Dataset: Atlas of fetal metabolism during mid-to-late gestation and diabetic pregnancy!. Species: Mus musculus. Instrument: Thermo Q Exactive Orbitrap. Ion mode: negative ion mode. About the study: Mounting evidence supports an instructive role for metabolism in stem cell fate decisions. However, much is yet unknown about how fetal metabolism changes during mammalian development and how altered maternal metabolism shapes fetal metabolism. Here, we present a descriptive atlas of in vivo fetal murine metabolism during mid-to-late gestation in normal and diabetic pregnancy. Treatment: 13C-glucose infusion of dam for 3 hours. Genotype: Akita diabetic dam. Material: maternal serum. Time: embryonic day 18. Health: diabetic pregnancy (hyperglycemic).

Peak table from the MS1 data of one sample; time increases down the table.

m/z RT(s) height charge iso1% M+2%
118.9404 631 3.7e5 - - -
258.9906 631 3.7e5 1 11 5
131.0244 631 2.6e5 - - -
177.0214 631 1.3e5 - - -
96.9696 631 1.2e5 - - -
238.8902 631 8.2e4 - - -
352.8310 631 7.4e4 - - -
158.9328 631 5.5e4 - - -
134.9143 631 4.2e4 - - -
294.8849 631 3.8e4 - - -
472.7791 631 3.5e4 - - -
218.9428 631 3.0e4 - - -
827.2633 631 2.1e4 - - -
120.9362 631 1.9e4 - - -
180.9412 631 1.8e4 - - -
226.9525 631 1.8e4 - - -
152.0097 631 1.6e4 - - -
85.0278 635 3.0e5 - - -
132.0276 635 1.1e5 - - -
86.0311 635 8.2e4 - - -
173.0320 635 7.5e4 - - -
357.0811 635 7.4e4 - - -
173.0673 635 5.5e4 - - -
284.2663 635 3.2e4 - - -
427.9944 635 2.9e4 - - -
394.9651 635 2.4e4 - - -
87.0345 635 2.4e4 - - -
472.8182 635 1.9e4 - - -
194.9349 638 2.5e5 - - -
314.8846 638 4.9e4 - - -
249.1438 638 4.5e4 - - -
146.0231 638 4.5e4 - - -
332.9494 638 3.3e4 - - -
128.0701 638 2.9e4 - - -
131.0697 638 2.1e4 - - -
228.2036 638 2.0e4 - - -
142.0857 638 1.9e4 - - -
107.0486 638 1.7e4 - - -
137.0259 638 1.6e4 - - -
191.0254 641 4.4e5 1 24 18
